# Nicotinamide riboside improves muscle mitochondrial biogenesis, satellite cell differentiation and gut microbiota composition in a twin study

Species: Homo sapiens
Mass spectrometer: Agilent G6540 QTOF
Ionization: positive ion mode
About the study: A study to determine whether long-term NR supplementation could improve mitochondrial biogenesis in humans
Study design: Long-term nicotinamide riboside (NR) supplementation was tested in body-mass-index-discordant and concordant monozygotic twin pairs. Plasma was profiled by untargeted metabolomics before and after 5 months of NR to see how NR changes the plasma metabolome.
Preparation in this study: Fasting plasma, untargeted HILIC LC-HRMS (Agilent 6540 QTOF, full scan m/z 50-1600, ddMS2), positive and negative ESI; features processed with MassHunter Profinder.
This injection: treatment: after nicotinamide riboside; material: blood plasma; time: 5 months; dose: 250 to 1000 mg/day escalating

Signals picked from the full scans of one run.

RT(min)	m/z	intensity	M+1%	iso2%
1.57	262.254	5.6e2	-	-
1.57	302.198	4.4e2	-	-
1.57	211.142	4.3e2	-	-
1.57	208.170	4.0e2	-	-
1.57	546.287	4.0e2	-	-
1.58	153.138	5.1e2	-	-
1.58	429.219	4.5e2	-	-
1.58	515.411	4.5e2	-	-
1.59	506.264	1.1e3	40	-
1.59	146.060	7.7e2	-	-
1.59	282.280	7.4e2	-	-
1.59	195.148	6.5e2	-	-
1.59	381.344	5.2e2	-	-
1.59	266.109	4.8e2	-	-
1.59	309.298	4.7e2	-	-
1.59	272.235	4.6e2	-	-
1.59	346.131	4.6e2	-	-
1.59	454.375	4.5e2	-	-
1.59	365.340	3.9e2	-	-
1.60	464.284	1.2e3	-	-
1.60	199.130	8.3e2	-	-
1.60	243.207	6.8e2	-	-
1.60	440.382	6.1e2	-	-
1.60	565.564	6.0e2	-	-
1.61	270.134	4.5e2	-	-
1.61	372.274	4.5e2	-	-
1.61	283.179	4.2e2	-	-
1.61	302.193	3.9e2	-	-
1.62	466.290	1.3e3	-	-
1.62	148.112	5.9e2	-	-
1.62	59.060	4.5e2	-	-
1.62	157.169	4.2e2	-	-
1.63	257.150	2.2e3	-	-
1.63	466.294	1.1e3	-	-
1.63	452.316	8.5e2	-	-
1.63	239.150	7.0e2	-	-
1.63	136.050	5.4e2	-	-
1.63	157.132	5.1e2	-	-
1.63	300.201	4.6e2	-	-
1.63	538.538	4.6e2	-	-
1.63	732.550	3.8e2	-	-
1.64	237.233	7.5e2	-	-
1.64	312.156	6.9e2	-	-
1.64	292.155	6.3e2	-	-
1.65	585.228	8.0e2	-	-
1.65	157.133	5.9e2	-	-
1.65	358.090	4.5e2	-	-
1.66	454.329	8.2e2	-	-
1.66	245.192	5.3e2	-	-
1.66	484.408	4.7e2	-	-
1.66	462.319	4.4e2	-	-
1.66	498.402	4.0e2	-	-
1.66	572.461	4.0e2	-	-
1.66	156.113	3.9e2	-	-
1.67	227.174	1.5e3	-	-
1.67	541.450	5.8e2	-	-
1.67	391.345	4.8e2	-	-
1.67	322.288	4.4e2	-	-
1.67	349.294	4.1e2	-	-
1.68	466.328	2.1e3	31	-
1.68	229.198	8.5e2	-	-
1.68	565.569	6.0e2	-	-
1.68	210.160	4.9e2	-	-
1.69	378.327	8.0e2	-	-
1.69	601.471	5.2e2	-	-
1.69	211.145	4.2e2	-	-
1.69	629.504	4.1e2	-	-
1.70	143.118	1.8e3	-	-
1.70	139.050	6.7e2	-	-
1.70	322.283	6.3e2	-	-
1.70	150.127	5.3e2	-	-
1.70	85.028	5.2e2	-	-
1.70	385.350	4.8e2	-	-
1.70	119.089	4.8e2	-	-
1.71	302.195	1.0e3	-	-
1.71	777.695	8.5e2	-	-
1.71	142.097	7.3e2	-	-
1.71	130.097	5.6e2	-	-
1.71	557.445	5.6e2	-	-
1.71	144.101	4.9e2	-	-
1.71	358.095	4.8e2	-	-
1.72	464.312	1.8e3	-	-
1.72	173.082	9.7e2	-	-
1.72	391.343	6.8e2	-	-
1.72	564.250	5.6e2	-	-
1.72	154.072	5.5e2	-	-
1.72	111.091	4.6e2	-	-
1.72	163.042	4.2e2	-	-
1.73	440.278	2.2e3	19	-
1.73	923.012	2.1e3	-	-
1.73	548.274	1.8e3	35	-
1.73	245.148	9.0e2	-	-
1.73	193.142	6.0e2	-	-
1.73	319.285	5.4e2	-	-
1.73	347.312	4.4e2	-	-
1.73	585.476	4.4e2	-	-
1.73	132.066	4.4e2	-	-
1.74	243.184	2.0e3	26	-
1.74	528.303	1.1e3	-	-
1.74	356.191	5.5e2	-	-
1.74	181.169	5.1e2	-	-
1.74	214.182	4.9e2	-	-
1.74	385.272	4.1e2	-	-
1.75	212.144	1.3e3	-	-
1.75	257.222	7.7e2	-	-
1.75	485.357	5.5e2	-	-
1.75	262.252	4.5e2	-	-
1.75	156.112	4.4e2	-	-
1.75	410.346	4.2e2	-	-
1.75	213.140	4.0e2	-	-
1.76	243.288	9.4e2	-	-
1.76	309.298	6.4e2	-	-
1.76	312.160	6.2e2	-	-
1.76	550.288	4.4e2	-	-
1.76	386.123	4.1e2	-	-
1.77	160.133	1.2e3	-	-
1.77	322.181	6.6e2	-	-
1.77	381.341	4.6e2	-	-
1.77	338.146	3.8e2	-	-
1.78	524.274	1.1e3	-	-
1.78	504.306	8.9e2	35	-
1.78	167.091	5.4e2	-	-
1.78	251.185	3.9e2	-	-
1.79	534.314	8.9e2	37	-
1.79	145.985	7.2e2	-	-
1.79	334.135	4.4e2	-	-
1.79	562.347	3.8e2	-	-
1.80	266.111	5.9e2	-	-
1.80	365.344	5.2e2	-	-
1.80	629.500	4.4e2	-	-
1.80	510.315	3.9e2	-	-
1.81	460.283	9.7e2	-	-
1.81	247.146	5.6e2	-	-
1.82	428.337	9.8e2	-	-
1.82	289.293	4.8e2	-	-
1.83	203.064	7.2e2	-	-
1.83	783.573	5.3e2	-	-
1.83	924.017	5.1e2	-	-
1.83	283.176	4.9e2	-	-
1.84	226.083	1.6e3	-	-
1.84	134.117	1.5e3	-	-
1.84	158.154	1.2e3	-	-
1.84	425.365	8.6e2	-	-
1.84	279.167	5.5e2	-	-
1.84	347.314	5.1e2	-	-
1.85	339.345	1.7e3	-	-
1.85	612.322	1.4e3	36	-
1.85	124.039	7.4e2	-	-
1.85	679.511	4.9e2	-	-
1.85	251.181	4.2e2	-	-
1.85	708.497	3.9e2	-	-
1.86	180.089	7.8e2	-	-
1.86	378.324	6.9e2	-	-
1.86	90.935	5.5e2	-	-
1.86	172.097	4.2e2	-	-
1.86	198.159	4.1e2	-	-
1.86	287.170	3.9e2	-	-
1.87	337.274	7.6e2	-	-
1.87	139.050	7.3e2	-	-
1.88	500.275	2.1e3	28	-
1.88	260.069	7.7e2	-	-
1.88	391.284	7.0e2	-	-
1.88	398.374	5.9e2	-	-
1.88	710.205	5.6e2	-	-
1.89	243.135	2.2e3	-	-
1.89	663.454	2.2e3	-	-
1.89	181.072	1.3e3	-	-
1.89	239.149	8.0e2	-	-
1.89	282.279	6.8e2	-	-
1.89	211.143	4.2e2	-	-
1.89	200.165	4.0e2	-	-
1.90	538.350	1.3e3	44	-
1.90	157.072	1.1e3	-	-
1.90	565.566	7.8e2	48	-
1.90	143.154	7.6e2	-	-
1.90	196.142	4.5e2	-	-
1.92	476.275	1.2e3	-	-
1.92	382.379	6.3e2	-	-
1.92	300.200	5.6e2	-	-
1.92	572.461	3.8e2	-	-
1.93	227.174	1.2e3	-	-
1.93	311.314	1.1e3	-	-
1.93	531.235	7.7e2	-	-
1.93	243.207	6.8e2	-	-
1.93	688.517	5.4e2	-	-
1.93	145.983	4.5e2	-	-
1.94	226.181	7.7e2	-	-
1.94	536.333	5.9e2	-	-
1.94	536.188	4.6e2	-	-
1.95	310.165	2.0e3	-	-
1.95	244.191	1.4e3	-	-
1.95	276.196	1.1e3	-	-
1.95	313.155	9.5e2	-	-
1.95	530.323	6.0e2	-	-
1.95	508.337	5.2e2	-	-
1.95	172.133	3.8e2	-	-
1.95	787.600	3.7e2	-	-
1.96	192.106	1.2e3	-	-
1.96	664.457	1.2e3	-	-
1.96	322.286	9.3e2	-	-
1.96	112.039	7.9e2	-	-
1.96	175.080	7.4e2	-	-
1.96	162.127	5.8e2	-	-
1.96	381.343	5.7e2	-	-
1.96	142.097	5.0e2	-	-
1.96	494.323	4.9e2	-	-
1.96	156.114	4.7e2	-	-
1.96	193.143	4.7e2	-	-
1.96	251.153	4.1e2	-	-
1.96	341.131	3.9e2	-	-
1.97	564.249	2.0e3	26	-
1.97	570.259	1.0e3	-	-
1.97	262.253	5.3e2	-	-
1.97	615.182	4.8e2	-	-
1.97	625.207	4.8e2	-	-
1.97	128.070	4.5e2	-	-
1.98	1073.560	1.2e3	50	-
1.98	337.143	1.1e3	-	-
1.98	428.337	1.0e3	-	-
1.98	372.273	5.2e2	-	-
1.98	422.354	4.6e2	-	-
1.98	235.123	4.3e2	-	-
1.98	325.200	4.0e2	-	-
1.99	1049.562	9.0e2	47	-
1.99	256.119	8.9e2	-	-
1.99	378.329	7.9e2	-	-
1.99	364.142	5.4e2	-	-
1.99	199.181	5.2e2	-	-
1.99	214.181	4.7e2	-	-
2.00	1027.578	2.3e3	67	28
2.00	308.295	1.7e3	-	-
2.00	174.124	1.6e3	-	-
2.00	550.287	1.3e3	30	-
2.00	242.221	6.2e2	-	-
2.00	110.060	4.9e2	-	-
2.01	1003.578	1.4e3	72	-
2.01	540.249	1.0e3	35	-
2.01	232.154	9.1e2	-	-
2.01	546.258	9.1e2	-	-
2.01	1025.557	6.0e2	-	-
2.01	659.510	4.6e2	-	-
2.01	352.322	4.2e2	-	-
2.02	384.347	1.3e3	32	-
2.02	546.253	7.6e2	-	-
2.02	287.169	5.9e2	-	-
2.02	256.174	4.8e2	-	-
2.02	708.496	4.6e2	-	-
2.02	601.269	4.5e2	-	-
2.02	591.183	4.5e2	-	-
2.04	210.163	5.9e2	-	-
2.04	1007.604	5.3e2	-	-
2.04	429.338	4.8e2	-	-
2.04	288.178	4.5e2	-	-
2.04	346.133	4.3e2	-	-
2.05	363.310	8.2e2	-	-
2.05	200.092	5.4e2	-	-
2.05	124.039	4.6e2	-	-
2.05	259.105	4.4e2	-	-
2.05	806.574	4.0e2	-	-
2.05	354.338	3.9e2	-	-
2.07	961.622	8.6e2	-	-
2.07	983.608	6.8e2	50	-
2.07	213.145	5.4e2	-	-
2.07	462.296	5.3e2	-	-
2.07	126.109	4.4e2	-	-
2.07	538.533	3.9e2	-	-
2.08	518.264	1.2e3	-	-
2.08	520.277	6.3e2	-	-
2.08	339.290	5.2e2	-	-
2.09	522.258	1.6e3	-	-
2.09	248.092	1.4e3	-	-
2.09	378.178	1.0e3	-	-
2.09	959.606	9.2e2	44	-
2.09	266.221	7.3e2	-	-
2.09	159.149	7.1e2	-	-
2.09	981.592	7.0e2	-	-
2.09	247.108	6.2e2	-	-
2.09	272.233	5.5e2	-	-
2.09	301.138	5.5e2	-	-
2.09	406.202	4.4e2	-	-
2.09	251.184	4.2e2	-	-
2.09	59.060	4.1e2	-	-
2.10	129.102	1.1e3	-	-
2.10	112.050	9.1e2	-	-
2.11	226.179	6.7e2	-	-
2.11	229.197	5.8e2	-	-
2.11	223.215	4.2e2	-	-
2.12	251.156	4.6e2	-	-
2.12	274.167	4.0e2	-	-
2.13	336.315	1.2e3	-	-
2.13	126.066	9.9e2	-	-
2.13	656.311	7.9e2	-	-
2.13	237.232	6.7e2	-	-
2.13	171.149	4.8e2	-	-
2.14	468.309	5.5e2	-	-
2.14	675.674	5.5e2	-	-
2.14	337.276	4.9e2	-	-
2.15	977.561	1.7e3	75	-
2.15	806.567	4.9e2	51	-
2.15	155.116	4.7e2	-	-
2.15	314.181	4.4e2	-	-
2.15	472.374	4.2e2	-	-
2.16	298.115	1.9e3	-	-
2.16	516.249	1.6e3	35	-
2.16	567.182	5.8e2	-	-
2.16	290.285	5.2e2	-	-
2.16	408.330	5.2e2	-	-
2.16	382.379	5.1e2	-	-
2.16	515.322	5.1e2	-	-
2.16	577.211	5.1e2	-	-
2.16	89.060	5.0e2	-	-
2.17	357.687	1.6e3	-	-
2.17	513.419	7.6e2	-	-
2.17	257.222	6.6e2	-	-
2.17	999.543	6.1e2	-	-
2.17	351.332	5.9e2	-	-
2.17	358.194	5.1e2	-	-
2.17	322.178	4.5e2	-	-
2.17	354.340	4.2e2	-	-
2.18	953.559	7.2e2	-	-
2.18	239.150	5.9e2	-	-
2.18	216.197	4.0e2	-	-
2.19	697.340	2.3e3	37	-
2.19	527.434	1.3e3	-	-
2.19	931.579	1.2e3	53	-
2.19	199.129	6.4e2	-	-
2.20	226.159	1.3e3	-	-
2.20	144.103	1.2e3	-	-
2.20	129.139	5.7e2	-	-
2.20	289.292	4.8e2	-	-
2.20	422.352	4.3e2	-	-
2.20	306.284	4.0e2	-	-
2.21	245.186	1.9e3	-	-
2.21	312.155	7.8e2	-	-
2.21	230.139	6.8e2	-	-
2.21	907.578	6.7e2	67	-
2.21	492.249	6.7e2	-	-
2.21	206.190	4.9e2	-	-
2.21	364.139	4.6e2	-	-
2.21	369.348	4.0e2	-	-
2.21	277.198	4.0e2	-	-
2.22	318.182	1.0e3	-	-
2.22	224.128	7.1e2	-	-
2.22	300.200	5.4e2	-	-
2.22	929.558	4.6e2	-	-
2.22	156.113	4.6e2	-	-
2.23	130.061	2.2e3	-	-
2.23	498.258	1.2e3	47	-
2.23	333.301	1.0e3	-	-
2.24	454.370	5.6e2	-	-
2.24	195.149	4.9e2	-	-
2.24	144.099	4.7e2	-	-
2.25	200.139	1.9e3	-	-
2.25	271.094	1.9e3	-	-
2.25	157.134	7.7e2	-	-
2.25	139.050	6.4e2	-	-
2.25	159.066	5.5e2	-	-
2.25	181.170	4.9e2	-	-
2.25	229.199	4.6e2	-	-
2.26	452.276	1.2e3	-	-
2.26	145.985	6.9e2	-	-
2.27	239.147	6.2e2	-	-
2.27	498.399	4.6e2	-	-
2.27	196.144	4.2e2	-	-
2.27	172.097	3.9e2	-	-
2.28	168.123	6.9e2	-	-
2.28	381.341	6.8e2	-	-
2.28	440.382	4.9e2	-	-
2.28	289.292	3.7e2	-	-
2.29	296.149	1.7e3	30	-
2.29	90.092	1.4e3	-	-
2.29	133.076	6.1e2	-	-
2.29	358.092	6.0e2	-	-
2.29	171.150	4.4e2	-	-
2.29	408.330	4.0e2	-	-
2.29	147.054	3.9e2	-	-
2.30	299.139	8.9e2	-	-
2.30	672.524	4.9e2	-	-
2.30	454.377	4.4e2	-	-
2.30	786.598	3.9e2	-	-
2.31	155.117	4.6e2	-	-
2.31	316.318	4.3e2	-	-
2.31	148.112	3.9e2	-	-
2.32	227.174	1.3e3	-	-
2.32	213.195	5.9e2	-	-
2.32	300.202	4.2e2	-	-
2.33	181.133	8.0e2	-	-
2.33	466.298	6.4e2	-	-
2.33	319.285	4.8e2	-	-
2.33	665.463	4.0e2	-	-
2.34	316.321	5.7e2	-	-
2.34	208.133	5.3e2	-	-
2.34	157.170	4.0e2	-	-
2.35	497.424	7.4e2	-	-
2.35	708.496	4.7e2	-	-
2.35	544.339	4.6e2	-	-
2.35	398.371	4.0e2	-	-
2.36	182.118	9.9e2	-	-
2.36	251.151	7.4e2	-	-
2.36	107.071	6.0e2	-	-
